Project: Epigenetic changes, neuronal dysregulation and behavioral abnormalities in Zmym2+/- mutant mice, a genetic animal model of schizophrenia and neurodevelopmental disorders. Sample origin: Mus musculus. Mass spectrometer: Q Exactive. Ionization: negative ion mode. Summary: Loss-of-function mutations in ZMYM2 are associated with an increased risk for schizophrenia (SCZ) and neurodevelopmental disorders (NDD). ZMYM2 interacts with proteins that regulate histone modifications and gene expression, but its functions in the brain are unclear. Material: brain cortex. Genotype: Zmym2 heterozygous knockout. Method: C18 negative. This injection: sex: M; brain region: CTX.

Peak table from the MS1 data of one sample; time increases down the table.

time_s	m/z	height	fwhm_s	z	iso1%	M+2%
880	159.067	4.8e5	1	-	-	-
880	163.062	4.7e5	1	-	-	-
880	147.067	4.6e5	1	-	-	-
880	148.051	3.9e5	1	-	-	-
880	213.089	3.8e5	1	-	-	-
880	198.078	3.2e5	1	-	-	-
880	144.056	3.2e5	1	-	-	-
880	136.051	3.0e5	1	-	-	-
881	107.036	1.4e6	2	-	-	-
881	241.217	2.0e6	2	1	15	-
881	146.966	1.7e6	8	-	-	-
881	136.891	1.4e6	14	-	-	-
881	161.913	9.6e5	10	-	-	-
882	127.001	5.8e5	17	-	-	-
882	149.988	4.0e5	5	-	-	-
882	141.017	7.8e5	19	-	-	-
882	99.926	5.3e5	7	-	-	-
882	150.970	5.0e5	18	-	-	-
883	118.927	1.5e6	4	-	-	-
883	150.991	6.4e5	10	-	-	-
883	255.232	5.2e5	24	-	-	-
883	116.924	4.8e5	9	-	-	-
883	283.264	3.1e5	13	-	-	-
883	110.007	9.7e5	23	-	-	-
883	107.036	9.2e5	2	1	4	-
883	146.011	8.1e5	1	-	-	-
883	129.975	3.1e5	24	-	-	-
883	96.960	1.4e6	1	-	-	-
885	118.927	1.6e6	1	-	-	-
885	96.960	1.5e6	2	-	-	-
885	116.925	4.6e5	7	-	-	-
885	149.988	4.1e5	6	-	-	-
886	96.960	1.3e6	2	-	-	-
888	83.025	1.0e6	1	-	-	-
888	107.036	9.4e5	1	-	-	-
888	107.044	4.9e5	1	-	-	-
888	145.052	4.6e5	1	-	-	-
888	133.052	3.3e5	1	-	-	-
888	133.999	1.3e6	2	-	-	-
888	161.913	1.1e6	5	-	-	-
888	131.036	5.4e5	1	-	-	-
888	149.988	4.3e5	8	-	-	-
888	130.041	3.4e5	1	-	-	-
888	134.894	2.9e6	5	-	-	-
888	138.970	7.1e5	21	-	-	-
889	146.966	1.8e6	1	-	-	-
889	96.960	1.5e6	4	-	-	-
889	146.011	9.3e5	7	-	-	-
889	150.991	7.2e5	5	-	-	-
889	83.025	1.1e6	2	-	-	-
889	115.004	6.0e5	6	-	-	-
889	133.052	3.8e5	2	-	-	-
889	146.966	1.6e6	1	-	-	-
889	279.232	8.7e5	3	1	21	-
889	116.924	5.1e5	9	-	-	-
889	145.052	4.3e5	1	-	-	-
889	131.036	4.3e5	1	-	-	-
890	130.041	3.4e5	1	-	-	-
890	161.913	1.3e6	2	-	-	-
891	99.926	5.7e5	5	-	-	-
892	107.036	1.4e6	2	-	-	-
892	131.036	5.4e5	2	-	-	-
892	133.052	4.7e5	2	-	-	-
892	92.025	3.3e5	2	-	-	-
892	109.040	3.1e5	2	-	-	-
892	121.052	3.1e5	2	-	-	-
892	157.052	3.0e5	2	-	-	-
892	118.932	4.9e5	9	-	-	-
892	161.913	1.2e6	1	-	-	-
892	150.991	8.3e5	3	-	-	-
892	136.891	1.1e6	2	-	-	-
894	133.999	1.4e6	6	-	-	-
894	107.036	1.2e6	1	-	-	-
894	83.025	8.4e5	3	-	-	-
894	99.926	5.6e5	1	-	-	-
894	145.052	4.9e5	1	-	-	-
894	133.052	3.6e5	1	-	-	-
894	161.913	1.7e6	4	-	-	-
894	136.891	1.5e6	4	-	-	-
894	96.960	1.3e6	12	-	-	-
894	150.991	8.4e5	4	-	-	-
894	152.986	4.1e5	51	-	-	-
895	149.988	4.8e5	10	-	-	-
896	267.232	5.2e5	3	1	18	-
897	145.052	1.9e6	1	-	-	-
897	131.036	1.6e6	1	-	-	-
897	146.011	1.1e6	5	-	-	-
897	132.057	1.1e6	1	-	-	-
897	157.052	1.0e6	1	-	-	-
897	107.044	9.8e5	1	-	-	-
897	121.052	7.5e5	1	-	-	-
897	133.052	7.1e5	2	-	-	-
897	172.062	7.1e5	1	-	-	-
897	118.041	7.0e5	1	-	-	-
897	130.041	6.7e5	2	-	-	-
897	134.036	6.5e5	1	-	-	-
897	171.067	6.1e5	1	-	-	-
897	213.089	5.0e5	2	-	-	-
897	147.067	4.6e5	1	-	-	-
897	120.057	4.4e5	2	-	-	-
897	159.067	3.9e5	2	-	-	-
897	90.009	3.6e5	1	-	-	-
897	225.089	3.6e5	2	-	-	-
897	163.062	3.4e5	2	-	-	-
897	148.052	3.4e5	2	-	-	-
897	110.036	3.4e5	1	-	-	-
897	184.062	3.2e5	2	-	-	-
897	158.047	3.0e5	2	-	-	-
897	149.976	3.2e5	3	-	-	-
897	116.916	3.0e5	4	-	-	-
897	149.988	4.7e5	4	-	-	-
898	161.913	1.4e6	1	-	-	-
898	329.248	1.1e6	3	1	22	-
899	150.991	1.0e6	3	-	-	-
899	131.036	8.4e5	1	-	-	-
899	99.926	5.0e5	4	-	-	-
899	130.041	4.8e5	1	-	-	-
901	107.036	2.7e6	1	-	-	-
901	131.036	1.0e6	1	-	-	-
901	145.052	9.7e5	1	-	-	-
901	107.044	8.2e5	1	-	-	-
901	133.052	6.5e5	1	-	-	-
901	130.041	5.5e5	1	-	-	-
901	92.025	4.7e5	2	-	-	-
901	90.009	4.5e5	1	-	-	-
901	157.052	4.3e5	1	-	-	-
901	172.062	3.8e5	1	-	-	-
901	186.078	3.3e5	1	-	-	-
901	118.927	1.9e6	2	-	-	-
901	116.924	5.5e5	4	-	-	-
901	133.999	1.9e6	3	-	-	-
901	110.007	1.6e6	3	1	2	-
901	146.011	1.4e6	6	-	-	-
901	138.970	1.2e6	42	-	-	-
901	150.991	1.1e6	1	-	-	-
901	150.970	9.7e5	16	-	-	-
901	149.988	6.5e5	8	-	-	-
901	99.926	5.7e5	3	-	-	-
901	201.957	3.0e5	2	-	-	-
902	161.913	2.4e6	6	-	-	-
902	210.991	1.1e6	55	1	7	-
902	224.971	5.9e5	45	-	-	-
902	226.986	5.2e5	54	-	-	-
902	236.970	3.4e5	26	-	-	-
903	115.921	2.3e6	2	-	-	-
903	135.894	1.2e6	3	1	5	39
903	132.900	5.0e5	3	-	-	-
903	116.924	5.4e5	6	-	-	-
904	133.999	1.6e6	1	-	-	-
905	107.036	9.4e5	3	-	-	-
905	149.988	7.2e5	4	-	-	-
905	83.025	5.6e5	2	-	-	-
905	118.932	4.7e5	13	-	-	-
905	377.272	3.3e5	10	1	21	-
905	131.036	7.7e5	2	-	-	-
906	130.041	3.8e5	2	-	-	-
906	116.925	4.7e5	5	-	-	-
907	146.011	1.4e6	3	-	-	-
907	150.970	9.0e5	27	-	-	-
907	118.927	1.8e6	5	-	-	-
907	99.926	6.0e5	5	-	-	-
907	116.924	5.7e5	5	-	-	-
907	150.991	1.2e6	6	-	-	-
908	131.036	1.0e6	1	-	-	-
908	83.025	9.3e5	1	-	-	-
908	145.052	8.0e5	1	-	-	-
908	133.052	4.8e5	1	-	-	-
908	92.025	3.8e5	2	-	-	-
908	157.052	3.8e5	2	-	-	-
908	90.009	3.6e5	1	-	-	-
910	115.921	2.0e6	1	-	-	-
910	107.036	6.2e5	2	-	-	-
910	149.977	3.0e5	2	-	-	-
910	118.927	1.6e6	4	-	-	-
910	146.966	1.5e6	5	-	-	-
910	99.926	5.3e5	2	-	-	-
910	149.988	7.3e5	8	-	-	-
912	83.025	3.8e5	2	-	-	-
912	99.926	5.8e5	1	-	-	-
912	107.036	5.2e5	2	-	-	-
912	116.932	4.4e5	13	-	-	-
913	146.011	1.7e6	6	-	-	-
913	150.991	1.2e6	4	-	-	-
914	150.991	1.7e6	3	-	-	-
914	149.988	9.4e5	5	-	-	-
914	150.012	3.4e5	5	-	-	-
914	305.248	4.6e5	2	1	17	-
914	109.000	3.3e5	6	-	-	-
916	131.036	1.5e6	1	-	-	-
916	145.052	9.8e5	2	-	-	-
916	83.025	8.6e5	2	-	-	-
916	121.052	4.7e5	2	-	-	-
916	133.052	4.4e5	2	-	-	-
916	90.009	4.2e5	2	-	-	-
916	213.089	3.5e5	2	-	-	-
916	120.057	3.0e5	3	-	-	-
916	133.999	2.0e6	5	-	-	-
916	100.933	1.2e6	38	-	-	-
916	135.894	1.2e6	1	-	-	-
916	162.913	7.3e5	20	1	13	-
916	149.975	3.3e5	7	-	-	-
916	159.919	3.2e5	16	-	-	-
917	130.041	1.0e6	1	-	-	-
917	157.052	7.6e5	2	-	-	-
917	172.062	6.3e5	2	-	-	-
917	171.067	4.0e5	2	-	-	-
917	132.900	7.3e5	3	-	-	-
917	113.926	3.2e5	4	-	-	-
917	355.157	3.0e5	3	1	29	-
917	190.965	1.5e6	39	-	-	-
918	137.892	4.8e5	3	-	-	-
918	149.988	8.4e5	6	-	-	-
918	133.999	2.2e6	7	-	-	-
918	118.927	1.6e6	4	-	-	-
918	99.926	6.5e5	6	-	-	-
919	131.036	1.6e6	1	-	-	-
919	145.052	9.8e5	1	-	-	-
919	90.009	7.3e5	1	-	-	-
919	133.052	7.0e5	1	-	-	-
919	130.041	5.5e5	2	-	-	-
919	157.052	5.0e5	1	-	-	-
919	172.062	4.6e5	1	-	-	-
919	150.991	1.5e6	7	-	-	-
919	149.977	3.5e5	1	-	-	-
920	118.927	1.5e6	1	-	-	-
920	109.001	3.7e5	8	-	-	-
920	331.264	1.1e6	2	1	23	-
921	109.001	3.2e5	6	-	-	-
921	99.926	5.8e5	5	-	-	-
923	212.075	2.6e6	4	-	-	-
923	131.036	7.0e5	2	-	-	-
923	116.925	4.8e5	16	-	-	-
923	130.041	3.4e5	1	-	-	-
925	133.999	1.8e6	2	-	-	-
925	150.991	1.6e6	2	-	-	-
925	116.924	5.2e5	5	-	-	-
926	131.036	6.2e5	1	-	-	-
926	83.025	5.2e5	1	-	-	-
926	133.052	4.9e5	2	-	-	-
926	116.916	3.8e5	1	-	-	-
926	99.926	5.7e5	3	-	-	-
927	212.075	2.2e6	2	-	-	-
927	150.991	1.6e6	1	-	-	-
927	130.041	3.0e5	1	-	-	-
928	109.000	3.4e5	8	-	-	-
928	136.891	2.8e6	3	-	-	-
928	134.975	3.9e5	26	-	-	-
929	133.999	2.2e6	7	-	-	-
929	250.940	4.3e5	4	-	-	-
929	198.991	3.2e5	18	-	-	-
929	107.036	1.6e6	1	-	-	-
929	216.853	5.3e5	35	-	-	-
929	79.957	3.8e5	15	-	-	-
929	83.025	3.5e5	1	-	-	-
929	145.052	3.3e5	1	-	-	-
929	109.000	4.2e5	6	-	-	-
930	146.011	2.5e6	18	-	-	-
930	150.991	1.9e6	6	-	-	-
930	110.008	2.2e6	1	-	-	-
930	152.986	4.0e5	16	-	-	-
930	212.075	2.0e6	2	1	12	4
931	107.036	8.8e5	2	-	-	-
932	146.011	2.5e6	2	-	-	-
932	109.000	3.2e5	5	-	-	-
933	150.011	3.8e5	2	-	-	-
933	107.036	1.2e6	1	-	-	-
933	131.036	3.8e5	2	-	-	-
933	212.075	1.4e6	1	-	-	-
934	107.036	7.4e5	1	-	-	-
935	149.988	1.3e6	6	-	-	-
935	109.000	3.9e5	9	-	-	-
935	116.924	3.3e5	9	-	-	-
936	136.891	2.3e6	1	-	-	-
936	110.001	4.3e5	28	-	-	-
936	118.927	1.3e6	4	-	-	-
936	149.974	4.1e5	2	-	-	-
937	212.075	2.3e6	2	-	-	-
937	90.009	3.0e5	2	-	-	-
937	114.934	2.8e6	3	-	-	-
937	133.999	2.5e6	2	-	-	-
937	107.036	1.4e6	2	-	-	-
937	99.926	6.4e5	22	-	-	-
937	83.025	5.5e5	2	-	-	-
937	107.044	5.2e5	2	-	-	-
937	131.036	4.0e5	3	-	-	-
937	145.052	3.6e5	2	-	-	-
937	133.052	3.4e5	2	-	-	-
937	110.007	2.8e6	5	-	-	-
937	150.008	3.4e5	2	-	-	-
937	116.921	3.2e5	3	-	-	-
938	212.075	2.9e6	1	1	8	-
938	118.927	1.0e6	1	-	-	-
938	149.988	1.2e6	7	-	-	-
939	149.974	4.0e5	3	-	-	-
939	150.012	6.2e5	3	-	-	-
939	149.975	4.9e5	3	-	-	-
939	150.006	3.7e5	4	-	-	-
940	212.075	2.2e6	1	-	-	-
941	118.927	1.1e6	4	-	-	-
941	158.975	5.0e5	6	-	-	-
941	150.014	5.9e5	1	-	-	-
941	109.001	3.8e5	2	-	-	-
941	116.933	3.2e5	10	-	-	-
941	110.007	2.1e6	2	-	-	-
942	135.894	1.9e6	7	-	-	-
942	109.001	4.2e5	9	-	-	-
943	131.036	1.9e6	1	-	-	-
943	90.009	1.0e6	1	-	-	-
944	80.965	3.4e5	10	-	-	-
944	110.007	2.5e6	3	-	-	-
944	212.075	9.0e5	1	-	-	-
945	116.921	4.0e5	7	-	-	-
945	212.075	1.3e6	1	-	-	-
945	106.041	1.9e6	1	-	-	-
945	141.923	5.2e5	34	-	-	-
945	109.000	4.5e5	6	-	-	-
946	110.007	2.6e6	1	-	-	-
946	135.894	2.4e6	3	-	-	-
946	150.013	7.9e5	2	-	-	-
946	149.978	6.2e5	4	-	-	-
947	135.894	2.8e6	2	-	-	-
947	106.041	2.1e6	2	1	6	-
947	107.036	4.3e5	3	-	-	-
948	110.007	2.8e6	2	-	-	-
948	133.999	2.7e6	11	-	-	-
948	149.988	1.5e6	7	-	-	-
948	132.900	1.3e6	6	-	-	-
948	110.001	4.7e5	16	-	-	-
948	150.009	3.6e5	4	-	-	-
948	109.001	4.6e5	7	-	-	-
949	187.973	7.6e5	33	-	-	-
949	110.007	2.9e6	3	-	-	-
949	133.999	2.6e6	1	-	-	-
949	212.075	1.2e6	2	-	-	-
949	188.986	7.6e5	22	-	-	-
949	822.568	5.7e5	10	-	-	-
949	109.001	4.4e5	1	-	-	-
951	110.007	2.6e6	1	-	-	-
951	212.075	1.1e6	1	-	-	-
951	132.900	1.8e6	4	-	-	-
951	124.971	5.8e5	45	-	-	-
951	110.007	2.8e6	2	-	-	-
951	80.965	3.0e5	5	-	-	-
951	109.001	4.3e5	4	-	-	-
952	106.041	2.2e6	1	-	-	-
952	149.975	6.8e5	4	-	-	-
952	79.957	4.5e5	25	-	-	-
953	109.000	4.6e5	5	-	-	-
953	149.988	1.7e6	9	-	-	-
953	94.004	4.8e5	14	-	-	-
954	212.075	6.4e5	1	-	-	-
955	106.041	2.7e6	1	-	-	-
955	109.000	5.4e5	1	-	-	-
956	212.075	1.5e6	2	-	-	-
956	134.889	3.0e5	4	-	-	-
956	137.892	2.0e6	7	-	-	-
957	267.152	6.0e5	5	-	-	-
957	188.966	4.7e5	41	-	-	-
957	152.986	4.0e5	24	-	-	-
957	134.900	3.9e5	5	-	-	-
957	79.957	3.4e5	1	-	-	-
957	265.162	3.3e5	2	-	-	-
957	132.900	2.6e6	2	-	-	-
957	150.012	1.0e6	4	-	-	-
957	109.000	4.3e5	4	-	-	-
957	150.020	3.6e5	5	-	-	-
957	268.147	3.7e5	6	-	-	-
958	212.075	1.1e6	1	-	-	-
958	202.965	3.0e5	7	-	-	-
958	821.565	9.7e5	5	-	-	-
958	109.000	5.6e5	3	-	-	-
958	136.898	3.8e5	6	-	-	-
958	220.976	1.6e6	52	-	-	-
958	141.923	7.2e5	18	-	-	-
958	94.004	5.8e5	23	-	-	-
958	795.549	3.4e5	6	-	-	-
959	162.970	1.8e6	24	-	-	-
959	146.976	6.9e5	33	-	-	-
959	134.975	4.8e5	11	-	-	-
959	79.957	4.5e5	5	-	-	-
959	111.008	4.1e5	29	-	-	-
959	181.984	3.1e5	5	-	-	-
959	106.041	1.6e6	1	-	-	-
959	124.004	5.3e5	33	-	-	-
959	145.052	1.6e6	2	-	-	-
959	90.009	1.5e6	2	-	-	-
960	107.044	1.7e6	2	-	-	-
960	136.898	5.1e5	3	-	-	-
960	135.002	3.2e5	2	-	-	-
960	97.988	3.6e5	18	-	-	-
960	145.999	3.2e5	13	-	-	-
960	137.983	3.7e5	11	-	-	-
961	151.998	2.8e6	25	-	-	-
961	149.999	2.6e6	16	-	-	-
961	123.003	1.3e6	23	-	-	-
961	136.999	8.0e5	14	-	-	-
961	149.980	7.6e5	2	-	-	-
961	134.899	5.9e5	7	-	-	-
961	85.999	5.9e5	11	-	-	-
961	182.976	4.0e5	7	-	-	-
